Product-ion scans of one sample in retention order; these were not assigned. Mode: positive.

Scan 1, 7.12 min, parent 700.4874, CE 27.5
Mass	relative abundance
66.9702	6.6
86.0967	26.3
91.9523	30.8
144.9047	8.0
146.9823	100.0
184.0741	42.5
185.8765	7.3
307.0119	8.1
465.7796	8.2
495.4380	21.4
500.4005	7.6
517.4228	26.2

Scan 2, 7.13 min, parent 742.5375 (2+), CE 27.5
Mass	relative abundance
133.0862	9.1
184.0740	100.0
309.2794	21.9
310.2823	4.8
680.2079	4.3
683.4699	4.7
742.5399	7.7
772.5439	4.1
1294.9479	4.9

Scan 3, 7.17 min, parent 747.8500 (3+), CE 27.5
Mass	relative abundance
177.0121	3.5
177.1118	5.4
184.0740	81.8
266.3989	3.8
309.2800	100.0
310.2835	14.3
384.8951	4.0
390.5313	5.1
672.9119	4.5
881.2418	5.4
1155.0011	6.2
1796.5492	5.3

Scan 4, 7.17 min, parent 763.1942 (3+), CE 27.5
Mass	relative abundance
177.1141	5.2
184.0746	16.4
309.2791	100.0
309.3097	9.1
310.2845	30.9
399.4120	6.7
448.2683	6.4
622.4971	14.9
778.5062	8.6
1186.6204	8.1
2153.3237	9.6

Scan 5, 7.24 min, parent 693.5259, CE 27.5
Mass	relative abundance
91.9492	13.6
91.9546	11.7
104.0021	6.6
171.1903	6.2
235.2412	6.8
346.6831	6.1
409.2548	9.1
693.5312	100.0

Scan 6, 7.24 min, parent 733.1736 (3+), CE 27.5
Mass	relative abundance
162.7687	4.4
168.1408	4.4
177.1116	8.5
184.0737	34.4
197.9722	5.6
309.2795	100.0
310.2839	9.9
437.4610	7.2
688.9473	7.3
814.7118	6.4
1100.5972	7.3
1466.6370	9.1

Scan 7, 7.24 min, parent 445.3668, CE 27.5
Mass	relative abundance
82.0967	24.8
91.9476	25.8
91.9526	100.0
129.1481	29.4
136.8402	26.2
138.8946	26.9
138.9337	24.7
304.7831	28.0
313.8105	29.3

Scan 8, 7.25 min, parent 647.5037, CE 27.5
Mass	relative abundance
67.0547	35.5
79.0548	32.9
81.0703	36.1
91.0543	39.4
91.9497	100.0
95.0858	26.6
105.0701	28.1
131.0871	33.1
570.8182	28.3
603.3671	32.3

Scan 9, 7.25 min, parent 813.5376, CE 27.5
Mass	relative abundance
78.9807	24.6
83.9261	30.1
91.9483	46.8
91.9543	76.5
172.8389	36.6
184.0745	100.0
291.1284	32.2
291.8170	31.8
294.3586	32.1
550.4752	34.5
655.3613	36.8

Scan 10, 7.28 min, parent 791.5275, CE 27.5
Mass	relative abundance
60.0524	5.7
86.0967	25.8
91.9479	4.6
91.9531	7.7
146.9822	23.3
184.0749	5.5
247.0695	4.4
540.4759	100.0
664.4714	45.1
723.5389	12.1

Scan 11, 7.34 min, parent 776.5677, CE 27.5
Mass	relative abundance
65.9392	5.3
71.0732	2.1
71.0860	2.3
81.0702	3.3
86.0967	47.2
91.0544	2.5
91.9499	4.2
95.0860	3.2
109.1015	2.8
146.9823	86.8
184.0740	37.2
185.0772	7.5
186.0789	2.8
285.2427	11.8
489.2382	3.6
571.4733	11.6
593.4559	100.0
717.4464	11.4

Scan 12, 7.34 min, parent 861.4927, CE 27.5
Mass	relative abundance
74.8902	20.4
75.9634	22.8
86.0966	40.0
91.9504	100.0
111.9991	22.4
146.9822	41.0
523.2601	29.8
593.4540	52.2
620.4730	28.3

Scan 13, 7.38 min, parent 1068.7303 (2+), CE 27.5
Mass	relative abundance
184.0740	7.9
203.6429	7.0
204.5626	8.0
294.3367	9.6
309.2802	100.0
310.2827	17.8
449.8061	11.2
604.3861	11.5
950.8714	13.2
1127.7297	14.4
1915.9924	14.2

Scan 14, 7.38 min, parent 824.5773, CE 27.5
Mass	relative abundance
86.0964	4.6
91.9501	13.5
104.1070	4.2
132.1758	4.1
184.0739	100.0
190.7892	4.8
246.9341	4.6

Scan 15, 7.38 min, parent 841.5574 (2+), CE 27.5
Mass	relative abundance
129.8991	45.5
133.0853	66.1
184.0737	100.0
294.5116	70.1
593.0365	90.4

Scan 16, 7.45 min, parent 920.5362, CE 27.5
Mass	relative abundance
71.0732	1.2
79.0544	1.4
81.0703	1.1
86.0967	23.0
89.0600	1.2
91.9519	7.6
95.0857	1.2
146.9823	41.8
361.2739	2.7
489.2390	4.6
526.3265	1.6
532.3145	1.1
537.0355	1.1
647.5062	5.3
669.4880	100.0
793.4805	16.5
851.1305	1.2
852.5566	9.3

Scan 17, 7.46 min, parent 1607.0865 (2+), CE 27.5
Mass	relative abundance
245.9250	16.2
302.5657	17.3
314.4622	16.9
415.6335	20.4
441.5398	21.1
489.9301	18.6
593.4638	22.4
619.4754	73.8
669.4883	100.0
670.4910	51.9
724.6440	22.7
743.4663	46.8
793.4792	41.8
802.5522	34.5
852.5578	44.5
943.8079	22.3
971.4761	24.5
2719.8655	27.8

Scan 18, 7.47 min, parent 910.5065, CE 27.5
Mass	relative abundance
86.0969	35.0
91.9482	26.1
91.9544	41.4
146.9828	45.4
189.0328	13.6
250.9842	12.8
309.2792	14.0
435.0795	15.2
669.4899	100.0
852.5311	16.0

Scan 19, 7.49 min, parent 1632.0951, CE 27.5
Mass	relative abundance
146.9822	42.8
184.0749	7.0
198.0891	8.8
430.1251	6.0
455.1263	6.0
619.4724	83.0
619.5639	8.2
620.4778	50.8
669.4885	100.0
670.4898	60.8
743.4702	27.6
744.4725	12.3
793.4858	17.7
794.4863	12.1
802.5419	14.9
803.5463	11.8
852.5596	16.9
1412.4255	7.1

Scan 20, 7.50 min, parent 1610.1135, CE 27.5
Mass	relative abundance
124.9997	2.3
176.8669	1.1
184.0740	100.0
185.0771	3.9
198.0906	1.5
382.8753	1.4
419.3385	1.4
669.4991	2.6
831.5848	1.6
859.8510	1.6
1032.3204	1.7
1180.6012	1.7

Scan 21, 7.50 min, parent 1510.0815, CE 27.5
Mass	relative abundance
108.5947	2.1
111.2398	1.9
125.0001	2.1
142.2530	1.9
146.9821	2.9
184.0740	100.0
224.6060	2.1
265.4857	2.3
456.2975	2.5
464.1170	2.1
780.5629	2.9
1392.3356	2.5

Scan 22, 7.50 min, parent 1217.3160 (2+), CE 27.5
Mass	relative abundance
569.4547	17.0
619.4722	100.0
620.4763	27.9
669.4880	88.7
670.4863	35.9
693.4643	10.9
743.4601	39.9
744.4731	11.7
745.4712	13.2
752.5206	12.7
793.4857	26.0
802.5396	32.7
803.5424	17.8
840.2307	10.2
852.5523	35.6
853.5566	13.9
1215.7791	10.4
1596.8057	10.6

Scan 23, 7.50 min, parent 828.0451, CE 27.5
Mass	relative abundance
58.9857	4.7
62.0431	5.2
86.0966	11.2
91.9492	10.4
91.9550	9.2
146.9822	21.5
184.0740	100.0
185.0775	8.7
241.3045	5.6
579.0413	4.9
644.4779	15.0
735.3305	5.4

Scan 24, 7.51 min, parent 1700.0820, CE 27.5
Mass	relative abundance
123.7359	15.8
131.1438	18.8
131.3668	18.5
146.9821	44.2
167.7141	20.3
171.5263	18.3
181.3082	17.8
200.6293	23.4
282.6205	24.2
295.8638	27.1
569.2069	32.2
581.2166	31.2
619.4698	73.9
669.4929	100.0
713.7083	28.3
743.4706	47.9
802.5327	36.8

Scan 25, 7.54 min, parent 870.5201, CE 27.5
Mass	relative abundance
86.0967	30.7
89.0600	2.5
91.9471	3.4
91.9534	8.4
146.9822	46.7
184.0742	3.3
265.7299	1.8
309.2801	2.6
311.2588	5.6
489.2416	3.2
491.5167	1.8
593.1923	2.0
597.4937	7.7
619.4719	100.0
619.5581	1.7
619.5757	2.8
743.4642	23.4
802.5385	14.3

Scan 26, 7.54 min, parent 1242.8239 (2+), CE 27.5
Mass	relative abundance
349.0041	9.8
398.8008	11.1
420.6522	10.2
619.4750	41.1
620.4823	14.0
669.4887	100.0
670.4932	25.2
674.5517	12.0
691.3503	14.2
743.4746	16.8
793.3497	18.2
793.4828	38.7
802.5371	18.6
807.9784	12.6
852.5507	26.8
853.5669	12.3
1528.6346	13.3
1851.6505	17.8

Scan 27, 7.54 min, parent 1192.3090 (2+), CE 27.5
Mass	relative abundance
247.1039	10.3
300.6070	12.4
458.1876	11.5
560.7843	12.3
569.4533	16.8
583.5474	12.3
597.4952	14.1
619.4719	100.0
620.4782	29.5
669.4866	76.3
693.4614	18.6
743.4692	34.6
752.5255	18.2
793.4832	30.9
802.5414	46.5
852.5584	39.3
1763.8995	16.2
2210.7898	18.1

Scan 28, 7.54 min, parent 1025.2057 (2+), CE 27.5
Mass	relative abundance
171.5860	3.8
220.1186	4.5
228.3207	5.4
309.2792	100.0
310.2836	8.0
587.3771	5.5

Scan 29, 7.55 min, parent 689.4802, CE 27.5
Mass	relative abundance
86.0966	3.1
91.9501	1.4
104.1074	1.4
125.0002	1.0
184.0741	100.0

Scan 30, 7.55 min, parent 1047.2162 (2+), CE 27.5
Mass	relative abundance
151.2709	6.7
187.4315	6.7
248.4697	9.0
283.5393	8.5
309.2796	100.0
310.2826	13.6
442.8948	10.5
669.4902	12.0
1287.5724	14.3
1518.1504	13.4
1855.1932	13.9

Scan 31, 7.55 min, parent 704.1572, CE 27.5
Mass	relative abundance
53.9537	1.5
79.9361	2.4
86.0968	3.3
89.0600	4.5
91.9468	2.0
91.9522	8.3
184.0740	100.0
185.0769	3.6
186.0789	2.6
207.9472	2.2
220.9011	2.0
309.2801	5.7
410.3857	2.3
634.8099	2.4

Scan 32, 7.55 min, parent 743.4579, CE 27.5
Mass	relative abundance
78.9155	2.7
86.0967	7.8
91.9483	6.4
91.9542	5.9
94.1057	2.7
146.9822	9.9
184.0739	100.0
185.0772	15.2
192.9361	3.3
345.3961	3.2
560.5033	19.7
587.6210	3.7
619.4706	7.1
621.8827	3.4
684.4969	5.2

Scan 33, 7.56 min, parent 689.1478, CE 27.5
Mass	relative abundance
86.0968	3.0
91.9513	1.5
125.0007	1.4
184.0741	100.0

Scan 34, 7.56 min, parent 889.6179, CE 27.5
Mass	relative abundance
66.9660	27.9
81.8907	38.2
86.0968	41.0
91.9481	59.8
91.9542	100.0
111.8720	35.9
133.0869	32.3
146.9816	55.3
184.0738	62.0
206.8924	33.5
309.3156	39.5
397.3935	41.2

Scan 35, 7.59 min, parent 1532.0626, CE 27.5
Mass	relative abundance
146.9820	100.0
291.8522	31.2
311.3279	32.1
345.0422	26.5
423.3484	28.2
459.2805	31.7
569.4540	52.1
575.2679	30.1
595.4656	47.7
619.4691	91.7
743.4549	35.7
752.5316	36.4
802.5330	41.2
1507.6091	37.6

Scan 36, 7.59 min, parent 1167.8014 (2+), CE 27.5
Mass	relative abundance
196.0681	66.4
333.1218	71.2
397.6066	74.0
485.0711	79.6
802.5457	100.0
872.2975	81.5
933.7201	85.1

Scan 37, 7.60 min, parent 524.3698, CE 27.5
Mass	relative abundance
61.0900	4.0
68.0355	4.3
91.9526	12.8
104.1072	52.3
121.0029	4.7
122.0266	5.6
164.9136	4.7
184.0740	100.0
343.8768	5.3
379.7883	4.9
524.3734	10.6

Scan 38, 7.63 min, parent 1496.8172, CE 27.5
Mass	relative abundance
144.1201	5.9
146.9817	9.7
153.1115	5.8
174.8584	6.0
184.0739	100.0
185.0778	8.6
232.9039	6.7
253.2599	6.8
280.7152	8.8
715.8677	8.0
775.8984	7.4
986.6600	10.4
1189.7375	85.9
1304.6388	7.4

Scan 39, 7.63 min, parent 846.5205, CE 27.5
Mass	relative abundance
67.0544	1.6
79.9401	2.7
81.0701	2.5
86.0967	36.7
91.9526	12.6
95.0862	2.5
130.0445	1.6
146.9823	100.0
162.9569	3.2
304.0120	1.7
465.2394	3.8
476.3128	1.6
573.4898	25.1
595.4718	86.4
719.3527	2.7
719.4667	38.7
778.5403	21.8

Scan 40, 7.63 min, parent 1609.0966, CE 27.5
Mass	relative abundance
146.9823	100.0
184.0740	39.8
595.4723	49.0
619.4705	76.8
620.4700	44.5
645.4877	95.9
646.4922	56.5
669.4893	62.7
670.4920	41.4
719.4699	16.4
720.4723	18.0
743.4764	16.4
744.4782	17.4
769.4711	22.4
770.4903	17.3
778.5451	18.3
793.4915	20.4
828.5527	24.9

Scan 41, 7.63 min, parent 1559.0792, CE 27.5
Mass	relative abundance
146.9823	100.0
184.0742	55.5
198.0900	16.2
569.4579	16.2
573.4910	19.5
595.4697	96.0
596.4740	41.5
619.4684	66.8
620.4742	56.7
645.4884	52.6
646.4926	22.3
719.4649	42.7
720.4658	18.2
743.4669	36.2
744.4695	15.0
778.5416	38.7
779.5422	23.6
803.5453	15.9

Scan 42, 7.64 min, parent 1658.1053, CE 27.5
Mass	relative abundance
146.9818	63.9
158.6825	15.8
177.4117	16.0
189.4826	15.5
206.3483	14.7
239.9825	18.2
258.5072	16.7
645.4851	95.2
669.4933	100.0
670.4869	19.5
769.4813	45.3
793.4872	38.4
828.5637	39.1
849.4628	20.1
852.5597	27.2
1388.0188	28.1
1494.6304	25.8
1502.1967	27.7

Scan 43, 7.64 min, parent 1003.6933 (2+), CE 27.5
Mass	relative abundance
157.5476	5.4
180.5967	6.2
188.5069	5.0
198.8242	7.2
199.8645	5.0
210.1223	5.8
309.2797	100.0
310.2831	30.1
385.4908	8.9
392.2756	6.9
434.6427	7.9
517.4001	9.1
1452.2490	9.8
1527.5647	9.8

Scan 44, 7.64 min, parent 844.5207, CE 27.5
Mass	relative abundance
83.0843	5.9
86.0967	48.3
91.9511	31.1
94.1167	8.4
162.9562	100.0
208.8461	8.6
222.0132	11.8
255.1847	7.4

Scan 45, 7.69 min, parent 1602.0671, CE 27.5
Mass	relative abundance
110.5572	15.7
113.6674	14.0
124.2836	14.4
146.9820	60.2
162.9558	23.0
181.1463	19.9
184.0737	84.5
204.6774	17.9
212.5825	20.3
254.6521	24.6
521.8807	30.5
595.4734	81.0
645.4888	100.0
646.4882	60.2
719.4653	68.8
778.5372	43.8
1049.5548	36.1

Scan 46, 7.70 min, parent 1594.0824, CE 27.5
Mass	relative abundance
111.2483	6.5
138.3375	6.3
146.9818	21.6
163.8415	6.5
180.2184	7.8
184.0741	100.0
201.6891	9.5
239.6735	8.5
595.4723	22.2
645.4886	15.1
719.4591	15.8
769.4952	13.4

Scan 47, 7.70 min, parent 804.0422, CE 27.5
Mass	relative abundance
86.0967	5.6
125.0005	1.6
146.9825	1.7
184.0740	100.0
620.4771	1.6

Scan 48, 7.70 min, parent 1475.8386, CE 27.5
Mass	relative abundance
184.0732	43.0
204.0882	100.0
264.2708	46.1
265.2724	36.9
349.3598	39.2
359.6867	35.6
750.3697	36.4
784.6354	41.9
861.5025	37.2
922.0880	36.8
952.4912	41.1

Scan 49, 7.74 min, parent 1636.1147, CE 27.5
Mass	relative abundance
146.9821	38.0
184.0739	39.2
198.0896	6.5
337.2742	4.8
465.2384	2.5
489.2390	2.5
623.5047	4.1
624.5120	7.6
625.5132	3.2
645.4874	93.8
646.4907	100.0
647.4947	31.8
769.4790	25.6
770.4826	26.2
771.4869	11.9
828.5530	17.4
829.5558	22.6
830.5598	7.0

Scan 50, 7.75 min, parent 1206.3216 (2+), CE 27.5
Mass	relative abundance
198.0891	3.2
337.2747	4.8
465.2424	3.4
573.4886	7.6
574.4971	2.9
595.4712	37.5
596.4744	8.4
623.5078	7.5
645.4879	100.0
646.4902	30.7
719.4650	19.6
720.4708	5.1
769.4807	39.1
770.4841	12.6
778.5385	19.6
779.5423	7.7
828.5542	35.1
829.5567	14.0

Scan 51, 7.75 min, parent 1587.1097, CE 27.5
Mass	relative abundance
124.9998	3.4
146.9823	15.4
184.0739	100.0
185.0771	5.8
198.0894	4.0
574.4944	3.4
595.4748	5.1
596.4725	9.0
597.4780	5.3
645.4902	9.2
646.4913	12.6
647.4922	8.4
719.4720	2.7
720.4709	2.5
721.4767	2.9
770.4807	4.0
771.4862	3.9
779.5356	3.8

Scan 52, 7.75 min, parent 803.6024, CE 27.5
Mass	relative abundance
86.0967	6.1
91.9479	1.3
91.9544	1.9
104.1073	1.4
125.0003	1.3
146.9823	4.4
184.0740	100.0
620.4766	4.7

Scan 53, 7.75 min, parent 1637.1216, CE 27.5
Mass	relative abundance
146.9822	30.1
184.0739	100.0
185.0776	5.6
198.0901	7.6
337.2759	4.9
624.5087	6.3
645.4879	53.6
646.4915	77.3
647.4935	52.8
648.5013	8.5
769.4838	13.4
770.4847	25.1
771.4904	11.7
772.4911	6.0
828.5558	8.0
829.5565	14.2
830.5695	8.7
1142.2234	3.7

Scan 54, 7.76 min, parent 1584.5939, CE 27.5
Mass	relative abundance
146.9822	50.7
198.0895	7.5
337.2746	4.3
465.2362	5.1
489.2426	3.4
573.4887	16.7
595.4717	63.6
596.4747	6.7
623.5057	7.9
645.4875	100.0
646.4910	12.2
719.4636	27.8
720.4698	3.1
769.4800	32.0
770.4856	3.9
778.5379	25.2
828.5553	19.0
829.5581	3.2

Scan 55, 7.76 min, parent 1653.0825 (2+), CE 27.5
Mass	relative abundance
247.2007	6.8
279.4044	6.7
283.1364	7.0
595.4702	64.3
596.4808	14.5
645.4873	100.0
646.4890	58.6
719.4641	48.0
720.4656	19.3
769.4800	58.9
770.4861	32.9
778.5361	71.4
779.5439	31.4
828.5504	78.9
829.5512	56.9
1674.6127	12.9

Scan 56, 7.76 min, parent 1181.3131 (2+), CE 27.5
Mass	relative abundance
573.4907	23.8
574.4927	8.1
595.4711	100.0
596.4735	31.6
645.4865	75.7
646.4894	21.8
719.4630	60.3
720.4722	17.3
769.4816	30.7
770.4853	9.2
778.5385	72.8
779.5425	20.8
798.8839	6.7
810.3875	5.2
828.5611	29.1
829.5623	9.9
916.1058	5.8
2215.2422	6.1

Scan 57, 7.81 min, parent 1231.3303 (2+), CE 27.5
Mass	relative abundance
198.0893	2.1
337.2756	5.1
346.7431	1.6
361.7503	1.2
412.3685	1.3
467.3462	1.4
489.2410	3.4
537.1558	1.6
623.5093	6.3
624.5089	2.4
632.6770	1.4
645.4877	100.0
646.4908	30.6
721.0137	1.6
769.4802	37.4
770.4839	10.9
828.5554	36.5
829.5557	14.1

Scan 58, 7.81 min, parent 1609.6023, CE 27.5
Mass	relative abundance
146.9823	44.0
184.0735	11.3
198.0899	7.9
337.2741	5.7
489.2407	6.0
595.4724	24.6
596.4761	7.4
619.4755	14.2
620.4759	11.1
623.5069	11.9
645.4876	100.0
646.4901	37.3
719.4581	7.7
769.4823	30.2
770.4830	11.3
778.5427	10.0
828.5546	22.9
829.5535	8.0

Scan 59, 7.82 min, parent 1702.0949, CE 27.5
Mass	relative abundance
146.9818	19.0
155.0609	3.9
171.2448	3.9
359.9317	6.3
449.1965	5.3
623.5051	6.9
645.4873	100.0
646.4918	44.1
647.4885	7.6
769.4811	33.8
770.4861	15.5
778.1998	6.4
828.5461	25.2
829.5617	16.6

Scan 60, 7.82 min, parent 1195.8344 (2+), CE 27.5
Mass	relative abundance
184.0733	100.0
223.0856	26.2
348.0575	36.2
350.0064	28.1
645.4897	91.8
769.4761	47.1
1214.0708	40.9

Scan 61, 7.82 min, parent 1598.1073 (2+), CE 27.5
Mass	relative abundance
220.0062	19.4
259.2505	22.2
270.0191	22.7
451.8191	31.7
521.2515	36.3
595.4715	44.1
596.4736	31.4
645.4875	100.0
646.4908	54.7
719.4609	44.2
769.4769	49.8
770.4860	37.0
778.5348	39.9
779.5430	34.2
828.5554	92.4
2148.0725	44.0

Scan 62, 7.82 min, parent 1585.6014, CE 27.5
Mass	relative abundance
146.9823	76.4
184.0739	30.5
198.0888	10.4
465.2409	6.7
573.4905	14.6
574.4918	12.2
595.4716	70.0
596.4763	43.2
645.4873	100.0
646.4905	75.4
719.4641	25.9
720.4681	24.8
769.4787	25.3
770.4826	24.5
778.5376	25.4
779.5444	19.2
828.5591	17.5
829.5538	14.7

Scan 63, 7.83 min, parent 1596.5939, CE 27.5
Mass	relative abundance
136.4387	25.2
137.4652	25.6
146.9819	64.9
184.0735	83.3
230.3901	29.9
262.9563	32.5
430.5953	36.6
542.6434	37.4
595.4694	38.5
645.4922	100.0
800.9274	44.0
829.5298	51.4
1273.2052	49.6

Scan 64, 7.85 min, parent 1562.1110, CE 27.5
Mass	relative abundance
125.0002	2.7
184.0739	100.0
198.0898	1.8
645.4852	3.4
756.5562	2.5
769.4790	1.1
806.5717	2.1
828.5574	1.1

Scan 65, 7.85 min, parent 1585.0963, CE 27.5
Mass	relative abundance
146.9822	75.1
184.0742	7.4
198.0892	9.9
573.4891	18.5
574.4939	12.4
595.4714	87.9
596.4758	50.8
624.5081	6.7
645.4875	100.0
646.4906	78.8
719.4629	26.8
720.4633	23.2
769.4814	29.8
770.4821	19.2
778.5404	26.5
779.5438	18.8
828.5568	23.2
829.5607	20.9

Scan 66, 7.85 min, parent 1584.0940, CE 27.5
Mass	relative abundance
146.9821	45.3
184.0735	4.6
198.0887	6.5
289.1516	2.5
337.2737	3.4
573.4873	14.4
585.4245	2.9
595.4726	64.0
595.5494	1.9
619.4686	3.1
623.5018	3.8
645.4875	100.0
719.4645	30.4
769.4794	32.0
778.5391	22.6
828.5571	23.0
959.6611	2.8
1061.8168	3.4

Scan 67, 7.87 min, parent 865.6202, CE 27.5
Mass	relative abundance
91.9520	82.0
184.0739	100.0
231.8773	21.0
264.8810	25.2
597.4717	27.2
814.2519	22.8
816.4146	23.4
822.1299	23.6

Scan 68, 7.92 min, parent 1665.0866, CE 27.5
Mass	relative abundance
146.9825	19.0
184.0740	100.0
241.1528	2.9
290.5313	2.7
599.5032	3.8
621.4867	25.3
622.4909	17.0
745.4858	11.3
746.4871	4.1
804.5569	7.9
805.5623	7.1
1009.4340	3.5
1056.4058	4.0
1066.6971	3.7
1283.2716	4.0
1533.4763	4.2
1546.0316	4.2
1594.4434	4.0

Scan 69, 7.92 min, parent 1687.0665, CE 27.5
Mass	relative abundance
146.9824	78.6
184.0746	60.7
228.2597	10.5
375.3371	11.3
465.2380	11.1
499.8054	10.9
507.1070	14.6
595.4656	13.5
621.4888	85.7
622.4901	58.7
623.4955	28.7
645.4882	100.0
745.4865	43.4
746.4786	18.8
769.4873	15.6
804.5527	29.6
805.5511	14.0
828.5598	16.6

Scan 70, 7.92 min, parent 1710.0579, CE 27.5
Mass	relative abundance
146.9820	47.4
164.0926	17.9
181.1997	18.5
280.8416	22.5
418.8308	29.5
437.4572	25.3
621.4860	36.4
630.0273	31.6
645.4877	100.0
753.1180	36.0
769.4755	43.2
953.6846	30.3

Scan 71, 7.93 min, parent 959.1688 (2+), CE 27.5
Mass	relative abundance
133.0857	16.5
161.0083	4.0
163.3615	4.4
177.5802	4.3
183.2224	4.4
205.5251	4.6
230.5066	5.3
252.0838	5.5
309.2791	100.0
310.2823	25.0
654.9545	7.8
995.3980	6.9
1074.5597	8.3

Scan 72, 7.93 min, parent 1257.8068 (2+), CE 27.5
Mass	relative abundance
184.8709	33.6
201.4549	32.3
203.5540	40.3
208.4717	41.0
252.2187	38.3
272.0720	43.9
601.7684	51.8
621.4915	100.0
645.4890	99.2
745.4849	86.8
804.5544	71.6
978.8060	49.9
1300.6470	60.7

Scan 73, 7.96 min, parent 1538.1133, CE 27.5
Mass	relative abundance
125.0005	3.4
184.0740	100.0
185.0775	5.3
198.0893	2.0

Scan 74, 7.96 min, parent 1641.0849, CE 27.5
Mass	relative abundance
124.9997	3.7
146.9817	1.1
184.0739	100.0
185.0770	3.4
782.5750	2.9
804.5536	1.4
1015.3925	1.1
1126.4700	1.2
1225.8530	1.2

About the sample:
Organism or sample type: Mus musculus
Acquired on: Thermo Q Exactive Orbitrap
Medium: high-fat diet
Treatment: dimethyl fumarate
Material: blood plasma
Sample: sample source: Plasma; chromatography: Reversed phase; Thermo Acclaim C30 (150 x 2.1mm,3um); diet: HFD
Data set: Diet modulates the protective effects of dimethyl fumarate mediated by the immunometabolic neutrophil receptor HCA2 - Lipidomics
